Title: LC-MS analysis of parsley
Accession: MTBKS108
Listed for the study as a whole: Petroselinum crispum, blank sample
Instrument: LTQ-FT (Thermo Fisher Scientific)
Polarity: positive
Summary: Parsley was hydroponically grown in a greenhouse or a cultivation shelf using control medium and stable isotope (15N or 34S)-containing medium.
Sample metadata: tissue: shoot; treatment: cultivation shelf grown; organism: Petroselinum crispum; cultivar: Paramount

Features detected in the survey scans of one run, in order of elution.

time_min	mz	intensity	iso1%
97.38	940.5797	3.8e4	56
97.45	327.2714	8.5e4	-
97.45	552.8742	3.7e4	-
97.59	797.5046	4.1e4	62
97.69	618.4290	4.1e4	-
97.69	403.2328	4.1e4	28
97.73	614.2822	4.3e4	-
97.73	552.8575	4.2e4	-
97.83	801.4771	5.5e4	46
97.86	796.5216	1.2e5	45
97.86	817.4507	9.9e4	48
97.90	847.5003	5.2e4	37
97.93	864.5266	1.2e5	53
97.93	803.3854	1.1e5	47
97.93	885.4558	9.6e4	-
97.93	753.4769	5.1e4	37
97.93	552.8639	4.4e4	-
98.00	577.3717	3.7e4	31
98.03	552.8718	3.7e4	-
98.07	614.2817	5.1e4	-
98.07	625.2659	4.0e4	38
98.23	409.2738	1.0e5	27
98.27	552.8444	4.7e4	-
98.27	691.0489	4.2e4	-
98.30	614.2558	3.7e4	-
98.33	709.4506	6.0e4	39
98.37	718.5282	3.9e4	32
98.44	527.1835	8.6e4	33
98.44	489.2274	6.7e4	37
98.47	634.4085	3.9e4	-
98.50	614.2797	4.4e4	-
98.50	552.8552	4.1e4	-
98.53	614.2892	5.6e4	-
98.53	552.8673	4.6e4	-
98.64	552.8368	3.8e4	-
98.67	327.2715	4.0e4	-
98.70	665.4244	8.4e4	32
98.74	614.2701	5.4e4	-
98.74	552.8453	4.8e4	-
98.74	691.0480	4.6e4	-
98.81	614.3059	5.7e4	-
98.81	721.3933	4.9e4	52
98.87	639.4028	1.2e5	44
98.87	700.4640	9.6e4	35
98.87	616.4148	6.8e4	-
98.87	614.2873	5.4e4	-
98.87	691.0715	4.5e4	-
98.93	794.5067	6.5e4	39
98.93	614.2965	5.5e4	-
98.93	815.4359	3.7e4	-
99.00	961.4995	6.3e4	-
99.00	614.2746	4.5e4	-
99.03	943.5198	1.2e5	56
99.03	552.8448	4.3e4	-
99.05	621.3983	7.8e4	-
99.05	841.4883	3.9e4	-
99.08	614.2632	4.8e4	-
99.08	552.8349	3.8e4	-
99.08	691.0440	3.7e4	-
99.11	601.4167	1.1e5	-
99.14	820.5585	8.0e4	44
99.14	656.3799	7.9e4	-
99.17	655.3976	8.1e4	-
99.17	502.6029	3.9e4	-
99.21	633.4157	1.4e5	41
99.21	582.4029	1.1e5	-
99.21	671.3716	8.6e4	-
99.21	599.3930	7.6e4	-
99.21	552.8643	5.3e4	-
99.33	614.2917	6.2e4	-
99.33	691.0780	5.3e4	-
99.33	672.3752	4.7e4	25
99.39	614.2991	5.6e4	-
99.45	614.2615	5.8e4	-
99.45	552.8377	5.4e4	-
99.45	691.0419	5.0e4	-
99.45	502.5844	3.7e4	-
99.48	577.3719	6.2e4	31
99.48	691.0560	4.9e4	-
99.54	616.4159	4.1e4	-
99.57	614.2900	5.8e4	-
99.61	587.2413	3.8e4	31
99.70	815.4356	1.4e5	44
99.70	938.5188	3.9e4	54
99.70	777.4795	3.7e4	-
99.73	799.4619	5.6e4	-
99.83	666.6042	4.9e4	50
99.86	533.3455	5.3e4	31
99.89	614.3192	3.7e4	-
100.12	552.8766	6.3e4	-
100.12	282.2792	4.5e4	28
100.12	991.5413	4.1e4	-
100.15	970.6117	6.1e4	69
100.15	691.0905	6.1e4	-
100.15	489.3192	5.0e4	30
100.18	473.3452	3.7e4	-
100.22	717.5250	7.7e4	55
100.22	581.3995	3.7e4	-
100.25	502.6126	4.3e4	-
100.31	614.2958	8.5e4	-
